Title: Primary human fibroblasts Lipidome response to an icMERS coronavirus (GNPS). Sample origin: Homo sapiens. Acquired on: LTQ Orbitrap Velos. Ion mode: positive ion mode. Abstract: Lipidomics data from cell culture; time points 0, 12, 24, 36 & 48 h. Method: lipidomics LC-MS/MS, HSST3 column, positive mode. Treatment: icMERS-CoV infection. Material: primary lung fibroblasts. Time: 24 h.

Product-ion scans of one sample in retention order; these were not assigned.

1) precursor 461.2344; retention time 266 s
**dominant, 30-100%** 195.128, 255.133, 269.156, 313.194, 329.178, 387.265
**intermediate, 5-30%** 137.024, 181.142, 183.089, 197.073, 209.118, 237.158, 253.199, 327.202, 369.257, 401.360, 429.278, 443.418

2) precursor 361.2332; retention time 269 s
**dominant, 30-100%** 197.085, 211.164, 213.108, 255.231, 269.256, 287.269, 316.242, 329.268, 343.243, 344.304
**intermediate, 5-30%** 123.088, 137.075, 183.127, 229.182, 271.094, 301.273, 315.291, 325.340

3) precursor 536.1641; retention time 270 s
**dominant, 30-100%** 149.045, 281.051, 299.062, 415.037
**intermediate, 5-30%** 167.056, 221.084, 223.064, 239.095, 341.018, 344.977, 359.029
**minor, 0-5%** 147.066, 195.099, 225.043, 255.120, 326.966, 355.070, 503.107

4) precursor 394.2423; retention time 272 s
**dominant, 30-100%** 377.246
**intermediate, 5-30%** 209.143, 376.362
**minor, 0-5%** 97.133, 99.107, 123.105, 125.078, 141.153, 185.104, 289.013, 301.230, 320.364, 331.187, 334.279, 349.398, 359.253, 362.205, 375.441

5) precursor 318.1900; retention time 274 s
**dominant, 30-100%** 301.108
**intermediate, 5-30%** 97.080, 99.103, 102.104, 109.136, 113.044, 123.123, 157.024, 165.018, 169.047, 183.212, 241.105, 243.047, 255.109, 283.137, 286.123, 300.189
**minor, 0-5%** 187.183

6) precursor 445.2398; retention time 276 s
**dominant, 30-100%** 195.111, 253.140, 311.209, 313.220, 371.269, 429.153
**intermediate, 5-30%** 137.079, 181.065, 183.100, 197.095, 237.154, 239.139, 255.156, 297.226, 385.284, 427.258, 428.310
**minor, 0-5%** 123.118

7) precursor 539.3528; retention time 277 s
**dominant, 30-100%** 215.087, 445.270, 463.294, 481.428, 506.234, 522.219
**intermediate, 5-30%** 123.045, 157.132, 181.178, 273.207, 284.128, 409.281, 411.364, 427.316, 479.449, 521.504
**minor, 0-5%** 283.178, 464.257

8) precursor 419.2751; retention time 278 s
**dominant, 30-100%** 197.079, 213.043, 255.132, 269.137, 271.126, 275.127, 287.174, 329.334, 345.172, 387.260, 389.277, 401.219
**intermediate, 5-30%** 313.225, 327.253, 331.306, 361.260, 385.277, 402.346

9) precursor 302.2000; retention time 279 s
**dominant, 30-100%** 239.098, 267.253, 284.256, 285.170
**intermediate, 5-30%** 102.124, 141.090, 167.163, 169.126, 184.139, 202.120, 227.163, 249.254, 256.228, 257.154, 270.226, 272.326, 287.314
**minor, 0-5%** 241.261

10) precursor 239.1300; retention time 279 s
**dominant, 30-100%** 163.073
**intermediate, 5-30%** 121.102, 123.081, 177.089, 179.143, 181.086, 193.123, 209.115, 221.117, 239.126
**minor, 0-5%** 111.044, 113.060, 139.073, 139.112, 140.107, 151.112, 179.107, 221.153

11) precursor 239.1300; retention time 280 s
**dominant, 30-100%** 163.067, 221.153
**intermediate, 5-30%** 111.133, 123.040, 139.000, 161.136, 179.170, 181.115, 193.142, 203.145, 207.119, 209.170, 211.185
**minor, 0-5%** 113.059, 133.128, 155.125, 197.175, 221.994

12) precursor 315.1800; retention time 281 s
**dominant, 30-100%** 163.073, 239.125
**intermediate, 5-30%** 177.089, 207.099, 209.115
**minor, 0-5%** 285.167

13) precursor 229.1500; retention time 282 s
**dominant, 30-100%** 96.066, 156.083, 169.080, 183.136, 211.113
**intermediate, 5-30%** 70.069, 155.079, 193.107
**minor, 0-5%** 102.060, 111.144, 114.149, 116.100, 123.020, 141.134, 171.102, 173.134, 184.084, 201.199

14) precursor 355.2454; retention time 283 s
**dominant, 30-100%** 195.082, 241.113, 285.105
**intermediate, 5-30%** 165.032, 277.147, 309.191, 323.185, 337.154
**minor, 0-5%** 209.062, 223.087, 237.163, 241.903, 247.159, 267.085, 281.140, 283.324, 295.155, 297.221

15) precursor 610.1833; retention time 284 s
**dominant, 30-100%** 149.045, 221.084, 239.095, 285.010, 299.062, 355.070
**intermediate, 5-30%** 167.056, 225.043, 266.999, 281.052, 344.977, 400.985, 415.037, 418.996
**minor, 0-5%** 268.979, 326.966, 339.039, 359.029

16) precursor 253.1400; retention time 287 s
**dominant, 30-100%** 235.132
**intermediate, 5-30%** 123.109, 183.097, 193.156, 195.137, 207.183, 211.157, 217.174, 221.169, 235.826
**minor, 0-5%** 113.052, 139.095, 175.215, 177.139, 179.092, 189.134, 209.201, 225.229

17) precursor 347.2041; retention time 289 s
**dominant, 30-100%** 315.259, 329.179
**intermediate, 5-30%** 221.163, 237.302, 239.197, 241.219, 275.222, 283.234, 287.261, 289.262, 301.221, 303.262, 304.204, 305.245, 311.316, 312.190, 319.324, 330.243

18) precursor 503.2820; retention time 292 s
**dominant, 30-100%** 181.084, 195.099, 239.126, 253.141, 297.168, 311.183, 371.206, 429.246, 503.282
**intermediate, 5-30%** 123.042, 137.057, 139.073, 179.105, 197.115, 255.120, 313.163, 355.209, 369.225

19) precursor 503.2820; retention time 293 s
**dominant, 30-100%** 195.050, 253.129, 311.167, 369.234, 371.213, 429.258
**intermediate, 5-30%** 181.039, 239.124, 255.065, 281.086, 297.135, 313.255, 365.310, 383.252, 415.086, 443.264, 471.339, 485.457

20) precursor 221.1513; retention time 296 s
**dominant, 30-100%** 161.082, 203.086
**intermediate, 5-30%** 123.081, 145.080, 151.033, 163.085, 171.113, 175.111, 179.118, 193.164
**minor, 0-5%** 102.063, 109.097, 125.111, 149.045, 165.089, 177.220, 185.151, 203.846

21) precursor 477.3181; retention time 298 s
**dominant, 30-100%** 102.128, 123.042, 137.057, 181.084, 195.099, 197.078, 197.115, 253.142, 255.121, 269.136, 271.099, 271.151, 295.188, 313.163, 329.158
**intermediate, 5-30%** 151.073, 183.063, 285.168

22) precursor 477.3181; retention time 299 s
**dominant, 30-100%** 211.084, 255.178, 269.159, 271.128, 285.202, 329.159, 345.194, 383.310, 401.259, 403.237, 419.243, 445.335, 459.281, 460.335
**intermediate, 5-30%** 195.157, 213.040, 385.287, 443.417

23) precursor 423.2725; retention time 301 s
**dominant, 30-100%** 347.202, 365.219, 405.235
**intermediate, 5-30%** 181.177, 213.164, 215.069, 275.187, 291.217, 329.230, 335.303, 363.344, 378.411, 387.217, 391.269, 406.325
**minor, 0-5%** 179.192, 377.331, 379.249

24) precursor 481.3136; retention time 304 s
**dominant, 30-100%** 405.217, 423.230
**intermediate, 5-30%** 123.029, 157.000, 181.058, 215.133, 369.066, 379.281, 387.249, 421.254, 463.245
**minor, 0-5%** 137.050, 141.156, 273.199, 353.292, 371.277, 407.253, 449.237

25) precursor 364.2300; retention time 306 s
**dominant, 30-100%** 113.070, 346.261, 347.248
**intermediate, 5-30%** 123.133, 137.125, 157.083, 167.178, 171.133, 248.196, 265.092, 290.279, 292.250, 301.337, 304.247, 306.318, 323.252, 329.250, 332.282

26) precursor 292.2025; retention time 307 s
**dominant, 30-100%** 209.132, 274.249, 275.156
**intermediate, 5-30%** 126.150, 131.051, 164.117, 169.086, 192.164, 209.830, 218.155, 232.197, 234.232, 236.254, 246.279, 256.305, 260.203, 273.296
**minor, 0-5%** 247.199

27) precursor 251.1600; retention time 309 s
**dominant, 30-100%** 209.143, 233.149
**intermediate, 5-30%** 123.056, 151.047, 167.071, 175.151, 187.173, 191.135, 193.151, 195.127, 205.147, 215.166, 219.123, 221.229, 223.157
**minor, 0-5%** 149.047, 207.248, 234.187

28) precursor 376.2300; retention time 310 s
**dominant, 30-100%** 359.230
**intermediate, 5-30%** 157.101, 341.122, 358.323
**minor, 0-5%** 99.094, 111.054, 113.012, 123.128, 139.145, 155.080, 169.123, 183.144, 209.200, 293.205, 302.285, 313.275, 316.261, 331.359

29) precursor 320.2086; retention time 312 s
**dominant, 30-100%** 285.092, 303.158
**intermediate, 5-30%** 123.143, 127.050, 185.085, 227.089, 245.096, 302.296
**minor, 0-5%** 97.114, 113.038, 139.070, 157.140, 167.186, 195.184, 235.167, 237.158, 246.188, 267.112

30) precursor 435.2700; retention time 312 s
**dominant, 30-100%** 98.984, 143.118, 221.151, 233.151, 293.183
**intermediate, 5-30%** 102.128, 151.073, 155.118, 183.099, 208.951, 210.950, 281.183
**minor, 0-5%** 106.902, 195.098, 209.150, 265.175, 276.157, 336.183
